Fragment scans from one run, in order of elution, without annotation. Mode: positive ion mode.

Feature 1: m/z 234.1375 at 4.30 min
55.055 12
76.936 5
83.050 14
88.023 6
89.061 9
101.061 9
111.046 46
127.076 5
155.073 46
173.084 40
199.100 8
217.110 100

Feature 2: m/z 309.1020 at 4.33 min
53.006 2
55.055 4
69.035 4
81.035 4
83.087 10
91.056 8
97.030 6
119.051 23
126.093 9
134.112 3
147.046 100
291.174 6
307.262 3

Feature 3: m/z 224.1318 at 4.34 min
50.032 1
53.040 2
58.066 17
60.082 10
60.914 2
77.040 9
79.055 27
91.056 21
93.071 72
95.050 6
105.046 2
113.965 5
119.051 9
121.067 19
137.966 2
156.985 2
165.057 33
200.976 3
224.131 100

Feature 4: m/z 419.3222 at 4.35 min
57.071 51
71.087 100
85.102 46
107.086 4
127.151 5
149.025 62
314.340 4
316.350 3

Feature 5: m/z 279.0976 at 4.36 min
57.071 7
76.082 2
86.098 9
92.051 4
94.954 2
108.046 4
114.862 2
120.083 36
121.030 4
124.089 7
149.026 100
201.050 8
204.046 3
219.059 10
279.097 47

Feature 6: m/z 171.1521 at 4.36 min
55.055 29
61.972 3
72.045 100
83.087 31
89.072 85
89.941 5
100.113 7
107.088 4
111.082 14
125.098 6
130.968 11
148.979 4
171.152 65

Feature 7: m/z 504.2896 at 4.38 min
55.985 6
69.923 7
70.066 100
84.046 11
101.126 10
214.159 10
263.143 35
290.838 8
383.249 8

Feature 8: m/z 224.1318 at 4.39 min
53.040 4
58.066 17
60.082 10
77.040 11
79.055 29
91.056 29
93.071 82
95.050 5
103.055 3
113.965 5
119.051 7
121.067 18
141.961 4
155.977 5
165.057 43
200.974 4
224.131 100

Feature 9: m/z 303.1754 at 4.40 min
79.055 4
96.082 7
110.098 2
120.082 8
121.090 5
124.078 30
136.114 3
137.062 2
138.094 10
162.094 3
180.104 100

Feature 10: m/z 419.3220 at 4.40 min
57.071 49
71.087 100
85.102 46
121.031 3
136.134 3
136.958 3
149.026 68
362.736 4
392.080 4

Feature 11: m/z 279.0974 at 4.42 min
57.071 6
86.098 11
90.083 2
92.051 4
108.046 2
120.083 42
121.030 6
124.089 4
138.863 2
149.026 100
201.049 13
201.215 2
204.047 3
217.767 2
219.060 13
279.097 41

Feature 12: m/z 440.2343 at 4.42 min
58.958 5
82.887 6
84.090 5
103.056 8
105.071 8
107.051 9
119.051 10
123.046 11
129.034 6
137.062 10
146.011 6
147.046 89
161.062 7
163.078 13
167.073 100
193.089 15
261.057 8

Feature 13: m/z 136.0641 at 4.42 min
91.056 20
94.041 3
110.847 2
118.067 11
119.037 5
119.051 3
136.064 100

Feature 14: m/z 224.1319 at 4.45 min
53.007 2
53.040 3
58.066 16
59.050 2
60.082 14
72.938 2
73.066 2
77.040 7
79.055 23
91.056 29
93.071 71
95.050 4
103.056 3
113.965 5
119.051 5
121.067 19
141.961 4
155.977 5
159.949 3
165.057 37
200.975 3
224.131 100

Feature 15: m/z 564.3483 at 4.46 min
55.055 8
72.082 100
74.061 2
120.082 3
128.109 6
171.152 5
173.131 6
183.116 12
199.147 4
201.126 4
265.159 3
282.185 12
300.196 3

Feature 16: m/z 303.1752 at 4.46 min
79.055 3
96.082 6
120.083 10
121.090 5
124.078 34
136.114 3
137.062 5
138.094 11
162.094 5
178.988 2
180.105 100
279.711 2

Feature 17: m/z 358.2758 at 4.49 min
76.055 5
86.098 100
98.968 5
112.034 5
199.184 41
227.178 18

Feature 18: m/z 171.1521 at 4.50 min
52.963 3
55.055 23
72.046 100
83.087 23
89.072 82
89.941 7
100.114 6
111.082 9
114.840 4
120.081 4
125.098 8
130.968 8
146.026 4
148.978 7
171.152 68

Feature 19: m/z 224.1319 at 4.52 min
53.040 4
56.943 3
58.066 18
59.050 3
60.082 12
73.066 18
77.040 11
79.055 30
91.056 26
93.071 83
95.050 5
97.970 3
103.056 2
113.965 6
119.051 6
121.067 17
126.024 4
131.109 3
155.977 4
165.057 30
200.976 3
224.131 100

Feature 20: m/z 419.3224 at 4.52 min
56.027 3
57.071 55
71.087 100
85.102 63
86.098 4
149.026 79
397.255 4
405.208 4

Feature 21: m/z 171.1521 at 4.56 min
52.903 3
55.055 25
72.046 100
83.087 23
89.072 68
89.941 5
100.114 5
108.090 4
111.082 5
125.098 4
130.969 6
148.980 5
168.859 3
171.152 54

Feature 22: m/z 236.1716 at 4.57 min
56.051 46
57.034 7
86.098 35
87.101 13
104.072 100
105.075 15
115.095 6
133.106 14
171.123 11
236.170 25

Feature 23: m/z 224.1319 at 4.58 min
53.039 2
58.066 16
60.082 11
71.050 3
73.066 11
77.040 6
79.055 30
91.056 27
93.071 79
95.051 8
103.056 3
113.966 5
119.051 10
121.067 24
126.024 3
137.967 2
141.960 4
144.004 2
155.977 4
165.057 36
177.080 2
224.131 100

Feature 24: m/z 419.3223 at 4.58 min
57.071 52
58.950 3
71.087 100
85.102 62
86.098 3
147.915 4
149.026 78
168.023 4

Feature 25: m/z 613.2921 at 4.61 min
55.055 5
67.055 7
79.055 5
81.071 10
85.066 5
93.071 9
95.087 5
105.071 10
107.087 7
108.013 15
119.087 8
126.024 100
131.088 7
133.103 7
157.104 5
159.119 7
161.135 6
185.135 5
209.135 5
337.257 8
462.275 21
480.287 15

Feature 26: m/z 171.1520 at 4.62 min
55.055 20
69.071 4
72.045 100
83.087 28
89.072 88
89.941 4
100.113 12
109.128 5
111.082 9
125.098 6
130.968 5
171.152 79

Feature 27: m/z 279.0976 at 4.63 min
57.071 7
108.046 3
121.030 3
124.089 5
149.026 100
173.054 4
201.049 10
204.047 4
219.060 10
279.097 46

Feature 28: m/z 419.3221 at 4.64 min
50.924 3
57.071 65
68.926 3
71.087 100
85.102 62
114.110 4
149.026 85
347.017 4

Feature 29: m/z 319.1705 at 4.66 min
93.071 5
106.067 22
107.075 3
108.082 2
124.078 5
132.083 7
134.062 7
135.070 5
136.077 2
148.078 100
166.089 77
176.073 3
182.166 2
194.084 24
256.099 5
273.164 20
294.827 3
301.159 8
302.104 4

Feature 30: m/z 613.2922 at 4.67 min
79.055 5
81.071 7
85.066 6
93.071 6
95.087 8
105.071 11
107.087 8
108.013 12
119.087 10
126.024 100
131.087 7
133.103 5
143.087 5
145.103 6
147.119 6
157.104 9
159.119 9
185.136 5
209.135 8
337.258 6
462.273 19
480.286 16

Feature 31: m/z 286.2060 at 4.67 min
55.055 5
60.082 10
85.030 100
97.103 3
227.131 6
286.205 30

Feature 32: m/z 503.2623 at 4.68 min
79.055 7
94.066 11
95.050 2
107.051 55
120.082 3
123.070 4
134.098 3
136.078 5
138.094 72
154.089 11
179.097 3
199.102 2
200.110 4
212.109 3
237.727 2
242.122 2
254.121 7
257.108 3
260.132 7
272.132 100
366.176 19
420.869 2

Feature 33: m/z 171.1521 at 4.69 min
55.055 24
56.079 3
63.011 3
63.998 4
64.007 3
69.071 4
72.045 100
83.087 26
89.072 79
100.114 10
111.082 7
113.109 5
130.869 4
130.969 4
171.152 64

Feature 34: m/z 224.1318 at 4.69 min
53.040 2
58.066 18
60.082 12
72.938 2
73.066 2
77.040 7
79.055 28
91.056 33
93.071 81
95.051 6
99.875 2
103.056 2
113.965 6
119.051 6
121.066 21
141.961 6
150.029 2
155.977 3
165.057 32
187.984 2
200.975 3
224.131 100

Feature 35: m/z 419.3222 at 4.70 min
57.071 49
71.087 100
85.102 51
127.150 4
149.025 65

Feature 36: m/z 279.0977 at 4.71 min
57.071 7
65.039 3
73.084 2
121.030 3
124.089 5
149.026 100
201.050 13
204.047 3
219.060 11
279.097 53

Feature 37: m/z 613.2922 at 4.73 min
67.055 8
81.071 8
85.066 7
93.071 8
95.087 8
105.072 11
107.087 12
108.013 13
119.087 11
121.103 5
126.024 100
133.103 6
145.104 8
147.119 6
157.104 8
159.119 10
199.151 5
209.136 12
337.257 10
462.274 28
480.285 19
498.294 6

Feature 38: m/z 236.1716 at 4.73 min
56.051 40
57.034 7
58.066 4
59.032 5
85.913 5
86.098 37
87.064 5
87.101 8
93.116 5
104.072 100
105.075 10
107.054 6
133.106 14
135.086 8
138.932 6
143.090 6
171.122 14
236.170 31

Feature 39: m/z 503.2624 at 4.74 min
77.040 2
79.055 6
87.922 2
94.067 16
107.051 74
120.083 4
123.070 5
136.078 4
138.093 100
154.089 10
166.088 3
200.110 7
212.110 4
249.230 2
254.121 5
260.132 9
272.132 98
284.781 2
366.175 27
396.371 2
443.447 2
458.878 2

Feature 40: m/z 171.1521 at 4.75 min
52.908 3
55.055 21
55.058 3
72.046 100
83.087 25
89.072 73
89.941 9
100.114 9
111.082 5
130.968 7
171.152 65

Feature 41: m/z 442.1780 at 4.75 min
53.040 3
55.055 3
69.034 7
77.040 4
79.056 7
81.035 9
85.030 9
87.054 3
97.030 7
105.035 100
109.030 6
117.035 3
123.046 19
127.041 11
129.984 3
145.030 7
147.046 14
177.057 14
227.069 3
249.080 19
267.090 18
302.757 4

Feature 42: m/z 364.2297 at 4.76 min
55.055 5
97.066 6
106.067 15
124.077 6
148.078 99
166.089 100
176.073 7
194.085 25
273.164 18
301.159 45
316.777 4
319.170 34
347.379 5

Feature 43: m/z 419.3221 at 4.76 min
57.071 49
71.087 100
72.969 3
75.873 4
85.102 57
119.051 4
127.150 5
149.026 65
183.191 4

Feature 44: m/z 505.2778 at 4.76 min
55.055 10
79.055 9
83.087 9
107.051 95
108.082 100
126.093 7
138.093 3
139.097 4
150.094 30
166.088 4
167.097 4
168.104 76
180.104 5
214.126 14
233.167 5
272.132 7
273.135 3
274.149 17
275.181 14
293.191 16
399.233 29
505.279 9

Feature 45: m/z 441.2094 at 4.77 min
59.921 5
72.082 8
89.040 8
117.035 24
143.036 6
145.031 58
177.057 100
248.133 5
265.158 23

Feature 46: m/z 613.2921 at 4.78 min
55.055 7
67.055 7
81.071 12
91.056 10
95.087 9
105.072 14
107.087 14
108.013 13
119.087 14
121.103 7
126.024 100
131.087 7
133.103 10
145.103 10
157.104 9
159.119 10
185.136 7
209.135 16
319.245 8
337.257 8
462.274 32
480.284 19

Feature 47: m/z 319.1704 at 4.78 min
82.874 2
106.067 18
108.082 3
120.083 4
124.078 7
132.083 5
134.062 6
136.077 4
148.078 100
149.085 3
150.094 3
154.110 2
162.819 2
166.089 89
176.074 4
194.084 29
273.164 25
301.158 11

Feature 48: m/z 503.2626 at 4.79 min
79.055 8
94.067 10
107.051 57
120.083 7
134.170 5
136.077 6
138.094 71
150.908 5
154.088 14
200.108 6
254.121 7
260.131 7
268.019 5
272.132 100
366.175 21
403.383 5
451.727 5

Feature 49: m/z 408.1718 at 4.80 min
69.035 7
77.040 3
79.055 3
95.051 2
97.030 2
105.035 100
107.051 37
127.041 5
231.069 4
249.080 3
267.090 14

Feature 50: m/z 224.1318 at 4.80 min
55.949 2
58.066 14
60.082 10
77.040 6
79.055 21
83.877 2
91.056 21
93.071 66
95.050 4
96.939 2
97.970 3
103.056 2
113.966 6
119.051 8
121.066 19
141.961 8
155.977 2
159.971 3
165.057 29
200.975 3
224.131 100

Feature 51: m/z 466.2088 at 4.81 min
62.035 6
79.056 6
85.940 7
123.082 7
124.077 22
131.051 16
138.094 9
163.078 13
180.105 100
208.957 7
216.842 8
303.174 32

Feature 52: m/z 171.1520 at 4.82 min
55.055 21
69.071 3
72.045 100
72.082 4
83.087 21
89.072 72
89.941 9
100.114 10
111.083 4
113.109 4
125.098 4
130.969 4
171.152 62

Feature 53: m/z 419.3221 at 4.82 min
57.071 54
70.915 3
71.087 100
85.102 53
85.944 3
90.026 3
113.995 3
127.151 3
149.026 63

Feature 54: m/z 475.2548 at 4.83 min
60.082 13
67.056 9
76.023 7
81.071 10
85.030 100
98.888 6
122.028 12
135.907 5
253.146 7
299.823 6
475.255 18

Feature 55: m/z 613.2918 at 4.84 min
55.055 9
79.055 12
81.071 14
91.056 8
93.071 13
95.087 10
105.071 21
107.087 13
108.013 9
119.087 15
121.103 8
126.024 100
133.103 8
143.087 7
157.103 11
159.120 10
171.119 9
209.136 15
213.167 7
337.256 10
462.274 39
480.282 27

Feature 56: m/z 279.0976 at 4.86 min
57.071 6
65.040 2
107.087 3
108.046 2
121.030 3
124.088 3
149.026 100
173.054 4
201.049 11
204.047 4
219.060 11
279.097 44

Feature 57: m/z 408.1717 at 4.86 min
69.035 9
77.040 3
95.051 3
105.035 100
107.051 36
127.041 7
231.068 3
249.080 4
267.090 17

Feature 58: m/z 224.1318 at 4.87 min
53.040 6
58.066 13
60.082 8
63.918 2
73.066 4
77.040 8
79.055 32
91.056 30
93.071 74
95.051 5
105.047 3
113.965 6
114.950 3
119.051 5
121.066 23
141.961 3
155.977 3
159.970 3
165.057 35
200.975 3
224.131 100

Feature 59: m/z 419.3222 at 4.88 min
57.071 57
61.019 3
71.087 100
85.102 55
117.082 3
149.026 75
161.043 3
317.065 4
351.080 3

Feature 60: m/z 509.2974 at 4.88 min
55.055 3
57.035 5
60.082 22
83.051 5
85.030 100
95.087 6
126.024 33
144.104 9
168.163 4
170.904 4
200.047 4
266.759 4
301.166 4
384.279 8
504.771 5
509.298 22

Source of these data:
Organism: Mus musculus
MS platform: Q Exactive
Dataset: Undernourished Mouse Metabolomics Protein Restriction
